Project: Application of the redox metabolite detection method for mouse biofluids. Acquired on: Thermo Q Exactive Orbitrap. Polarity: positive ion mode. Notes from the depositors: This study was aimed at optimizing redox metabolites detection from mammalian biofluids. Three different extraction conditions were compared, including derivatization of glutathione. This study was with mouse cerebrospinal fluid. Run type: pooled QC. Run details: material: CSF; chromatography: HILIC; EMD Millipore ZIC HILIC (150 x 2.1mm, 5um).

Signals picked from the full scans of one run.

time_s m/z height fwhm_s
793 251.046 1.9e4 9
793 212.986 1.9e4 13
793 196.133 1.8e4 18
793 121.086 1.7e4 24
793 195.138 1.7e4 15
793 200.201 1.7e4 20
793 210.170 1.5e4 20
793 140.118 1.3e4 9
795 415.041 1.6e4 9
795 350.326 1.6e4 18
797 304.936 2.3e4 31
797 217.107 2.1e4 66
797 116.016 2.0e4 11
797 166.107 1.9e4 20
797 223.096 1.9e4 22
797 155.118 1.9e4 37
797 203.143 1.8e4 24
797 382.876 1.8e4 9
797 214.180 1.7e4 24
797 312.167 1.5e4 11
797 72.081 1.1e4 9
799 532.383 2.5e4 20
799 136.076 2.4e4 24
799 120.044 2.3e4 13
799 172.097 2.2e4 26
799 190.050 2.2e4 20
799 415.210 2.0e4 11
799 167.081 2.0e4 42
799 211.952 1.9e4 9
799 225.196 1.9e4 26
799 236.172 1.6e4 11
799 164.930 1.5e4 11
802 125.038 2.9e4 18
802 202.933 2.6e4 116
802 121.039 2.4e4 20
802 173.165 2.4e4 26
802 572.486 2.3e4 11
802 169.086 2.2e4 55
802 118.086 2.1e4 22
802 409.182 2.0e4 37
802 237.169 1.9e4 15
802 117.102 1.8e4 13
802 539.163 1.7e4 13
802 476.394 1.7e4 11
802 184.181 1.7e4 9
802 116.107 1.3e4 9
802 154.948 1.3e4 9
804 218.948 2.5e4 24
804 166.064 2.3e4 39
804 218.936 2.3e4 44
804 187.133 2.2e4 46
804 168.138 2.0e4 31
804 142.948 1.9e4 67
804 188.129 1.8e4 15
804 178.903 1.8e4 11
804 414.848 1.8e4 9
804 221.138 1.5e4 9
806 400.886 2.4e4 26
806 174.992 2.4e4 24
806 332.005 2.4e4 64
806 261.946 2.1e4 37
806 169.133 2.1e4 24
806 170.925 2.1e4 20
806 521.380 2.0e4 79
808 278.902 2.0e4 13
808 116.002 2.0e4 11
808 120.089 1.8e4 22
808 91.054 1.8e4 28
808 278.268 1.7e4 26
808 187.945 1.6e4 9
808 199.133 1.4e4 9
810 183.138 2.5e4 81
810 138.091 2.4e4 31
810 374.856 2.2e4 15
810 182.024 2.1e4 20
810 327.077 2.0e4 22
810 203.183 1.8e4 20
810 224.185 1.8e4 9
810 261.120 1.6e4 22
810 197.117 1.5e4 15
813 175.112 2.8e4 11
813 100.024 2.6e4 22
813 144.065 2.3e4 26
813 140.971 2.0e4 13
813 550.217 1.8e4 9
813 535.264 1.6e4 18
813 283.224 1.5e4 11
813 346.982 1.5e4 9
815 213.185 2.0e4 28
815 576.409 2.0e4 9
815 118.068 1.9e4 15
815 125.037 1.8e4 13
815 121.101 1.8e4 28
815 211.952 1.8e4 18
815 148.025 1.7e4 18
815 532.383 1.4e4 11
815 152.071 1.4e4 9
815 221.138 1.3e4 9
815 438.378 1.1e4 11
817 181.122 2.3e4 109
817 492.404 2.2e4 31
817 111.055 1.8e4 13
817 292.907 1.5e4 11
817 165.068 1.2e4 11
817 250.050 1.2e4 13
819 124.041 2.8e4 95
819 445.119 2.3e4 13
819 158.117 2.3e4 9
819 182.009 2.1e4 9
819 318.900 2.1e4 33
819 414.849 1.7e4 13
819 136.076 1.6e4 13
819 279.179 1.1e4 9
821 760.218 2.6e4 31
821 221.017 2.0e4 26
821 164.930 1.8e4 26
821 196.133 1.8e4 22
821 235.154 1.6e4 11
821 137.132 1.3e4 9
823 128.071 2.4e4 106
823 178.903 2.0e4 148
823 157.028 2.0e4 142
826 79.021 2.3e4 15
826 177.112 2.0e4 11
826 154.086 1.8e4 22
826 165.091 1.7e4 15
826 137.060 1.2e4 9
828 557.245 1.9e4 9
828 221.138 1.8e4 46
828 199.133 1.7e4 13
828 187.096 1.7e4 9
828 200.172 1.6e4 20
830 171.959 2.3e4 35
830 118.086 1.9e4 24
832 125.038 3.0e4 18
832 154.948 1.9e4 15
832 172.141 1.5e4 9
832 157.170 1.3e4 25
834 212.986 1.8e4 68
834 247.226 1.8e4 18
834 322.294 1.6e4 14
834 158.118 1.4e4 11
837 116.071 2.0e4 62
837 131.107 1.7e4 22
837 275.163 1.6e4 30
837 184.133 1.3e4 11
839 489.397 2.6e4 111
839 316.187 2.4e4 65
839 545.460 2.3e4 53
839 261.946 2.1e4 15
839 212.149 1.0e4 10
841 304.899 2.9e4 105
841 352.971 1.3e4 9
841 180.939 1.3e4 22
843 202.933 2.4e4 30
843 164.920 2.1e4 67
843 150.091 1.9e4 22
843 116.002 1.7e4 10
843 362.211 1.6e4 9
843 107.086 1.0e4 10
844 125.037 3.0e4 25
844 190.050 2.1e4 109
844 250.994 1.3e4 8
844 202.917 1.2e4 16
846 205.143 1.8e4 21
846 698.252 1.6e4 20
846 262.165 1.3e4 8
847 203.143 2.9e4 118
847 210.170 2.5e4 31
847 448.349 2.1e4 73
847 191.077 1.9e4 17
847 371.101 1.9e4 25
847 284.221 1.6e4 18
847 136.112 1.5e4 9
847 305.268 1.4e4 29
847 237.001 1.4e4 11
847 84.044 1.3e4 29
847 101.096 1.2e4 15
847 109.065 1.0e4 9
849 438.378 1.9e4 30
849 312.167 1.8e4 30
849 182.009 1.7e4 20
849 482.404 1.4e4 9
849 422.337 1.2e4 14
850 164.930 2.0e4 78
850 409.183 1.7e4 21
850 152.071 1.3e4 29
850 166.046 1.3e4 11
850 121.028 1.2e4 15
852 239.127 2.0e4 50
852 165.091 1.9e4 30
852 117.102 1.8e4 20
852 415.211 1.7e4 11
852 164.107 1.7e4 57
852 173.081 1.6e4 17
852 620.435 1.4e4 23
852 231.159 1.4e4 15
852 137.132 1.4e4 12
852 375.925 1.2e4 12
852 161.132 1.1e4 11
853 760.217 2.4e4 81
853 124.097 2.0e4 8
853 175.132 1.8e4 21
853 435.300 1.6e4 14
853 314.146 1.6e4 47
853 159.157 1.5e4 20
853 165.127 1.4e4 15
853 283.224 1.3e4 27
853 370.981 1.3e4 17
853 300.923 1.3e4 15
853 404.858 1.3e4 17
855 132.102 2.1e4 54
855 297.082 1.7e4 11
855 227.200 1.6e4 21
855 236.172 1.6e4 17
855 197.117 1.3e4 14
855 180.102 1.3e4 20
855 277.179 1.3e4 20
856 382.876 2.0e4 42
856 173.165 1.9e4 84
856 175.096 1.8e4 27
856 532.383 1.6e4 54
856 179.143 1.6e4 17
856 576.409 1.6e4 28
856 152.107 1.6e4 48
856 444.331 1.3e4 12
856 343.895 1.2e4 23
856 664.461 1.2e4 9
858 200.201 2.2e4 52
858 157.086 2.1e4 67
858 400.350 1.3e4 23
858 225.148 1.2e4 24
858 143.048 1.0e4 9
859 403.305 2.3e4 75
859 159.100 2.0e4 32
859 144.102 1.9e4 17
859 121.065 1.8e4 30
859 118.065 1.4e4 15
859 270.279 1.3e4 21
859 240.096 1.3e4 11
859 154.123 1.3e4 14
859 220.133 1.2e4 23
861 400.856 1.5e4 21
861 154.948 1.5e4 33
862 150.128 1.7e4 29
862 220.199 1.6e4 29
864 180.044 2.7e4 39
864 374.856 2.2e4 122
864 211.952 2.0e4 48
864 148.025 1.9e4 23
864 99.055 1.2e4 18
864 165.112 1.1e4 11
865 414.849 1.9e4 17
865 167.154 1.9e4 15
865 183.149 1.5e4 8
865 284.867 1.2e4 21
865 321.913 1.2e4 18
867 344.891 2.9e4 62
867 250.891 2.6e4 187
867 302.868 2.3e4 130
867 170.117 2.0e4 76
867 166.046 1.8e4 11
867 476.198 1.8e4 30
867 415.211 1.8e4 30
867 182.009 1.7e4 14
867 261.120 1.5e4 32
867 185.092 1.5e4 23
867 223.169 1.5e4 21
867 159.149 1.4e4 12
867 300.904 1.3e4 14
868 179.990 1.8e4 38
868 217.180 1.7e4 46
868 211.096 1.7e4 15
868 482.404 1.7e4 14
868 306.263 1.3e4 53
868 163.129 1.3e4 12
870 572.487 2.3e4 81
870 129.127 2.0e4 46
870 188.941 1.9e4 140
870 293.174 1.5e4 8
870 342.861 1.3e4 23
870 229.143 1.2e4 21
871 151.075 2.8e4 336
871 172.141 1.6e4 24
871 297.082 1.4e4 20
871 146.925 1.4e4 12
871 146.081 1.2e4 14
873 116.107 2.4e4 20
873 327.252 1.7e4 14
873 322.294 1.6e4 26
873 225.184 1.3e4 14
873 235.189 1.2e4 21
874 156.138 2.8e4 168
874 240.142 1.9e4 44
874 149.096 1.8e4 12
874 155.070 1.7e4 20
874 275.163 1.5e4 21
874 112.076 1.3e4 12
876 173.117 1.9e4 49
876 167.143 1.9e4 41
876 96.044 1.4e4 15
876 340.915 1.3e4 12
876 241.216 1.3e4 11
876 833.239 1.2e4 14
877 318.900 2.4e4 47
877 173.081 2.0e4 23
877 184.920 1.7e4 42
877 159.157 1.7e4 24
877 233.211 1.6e4 14
877 180.939 1.5e4 12
877 409.182 1.3e4 6
877 181.086 1.3e4 17
879 327.077 2.5e4 76
879 218.936 2.3e4 149
879 154.123 1.6e4 12
879 335.944 1.5e4 18
879 249.206 1.3e4 15
880 225.196 2.5e4 141
880 74.098 2.4e4 9
880 193.159 1.9e4 36
880 317.149 1.7e4 21
880 125.060 1.7e4 35
880 234.134 1.6e4 11
880 234.148 1.2e4 9
882 184.124 2.8e4 26
882 136.062 2.5e4 68
882 251.046 2.3e4 136
882 181.159 1.8e4 80
882 197.117 1.7e4 20
882 130.065 1.3e4 36
883 213.185 2.4e4 62
883 292.908 2.4e4 118
883 375.925 1.8e4 33
883 227.200 1.6e4 20
885 155.081 1.5e4 17
885 211.096 1.5e4 12
885 208.162 1.3e4 15
885 620.434 1.1e4 11
885 191.143 1.0e4 6
886 116.016 2.6e4 30
886 539.162 2.5e4 66
886 203.183 2.1e4 72
886 129.957 1.7e4 20
888 343.895 2.0e4 56
888 150.128 1.9e4 30
888 213.148 1.8e4 80
888 257.932 1.6e4 11
888 143.070 1.6e4 12
888 166.097 1.5e4 23
888 437.344 1.4e4 27
888 284.221 1.4e4 11
888 183.174 1.3e4 23
888 448.289 1.2e4 26
889 125.038 2.2e4 14
889 205.143 1.8e4 41
889 121.040 1.8e4 18
889 244.190 1.7e4 67
889 175.096 1.5e4 30
889 305.251 1.5e4 9
889 174.131 1.1e4 12
891 155.982 2.1e4 72
891 155.047 2.1e4 131
891 182.009 2.0e4 27
891 453.902 1.5e4 18
891 396.915 1.2e4 8
892 300.923 2.0e4 18
892 414.849 1.8e4 12
892 129.127 1.8e4 20
892 284.294 1.5e4 48
894 492.404 2.3e4 63
894 224.185 2.0e4 62
894 362.210 1.5e4 36
894 177.131 1.3e4 14
895 268.103 2.3e4 93
895 187.096 2.0e4 118
895 117.102 1.9e4 47
895 109.076 1.8e4 18
895 283.225 1.7e4 36
895 165.127 1.6e4 21
895 300.885 1.6e4 12
895 334.873 1.5e4 11
895 180.102 1.5e4 17
895 150.091 1.5e4 14
895 125.107 1.4e4 12
895 336.310 1.4e4 18
897 200.164 2.7e4 78
897 170.925 2.7e4 131
897 251.164 1.8e4 15
897 297.082 1.7e4 27
897 412.850 1.7e4 26
897 322.294 1.5e4 72
898 165.091 1.9e4 35
898 236.172 1.7e4 17
900 235.154 2.1e4 97
900 220.199 2.0e4 60
900 124.112 1.5e4 18
900 335.944 1.5e4 12
900 698.252 1.5e4 9
900 277.179 1.3e4 8
901 125.037 2.9e4 20
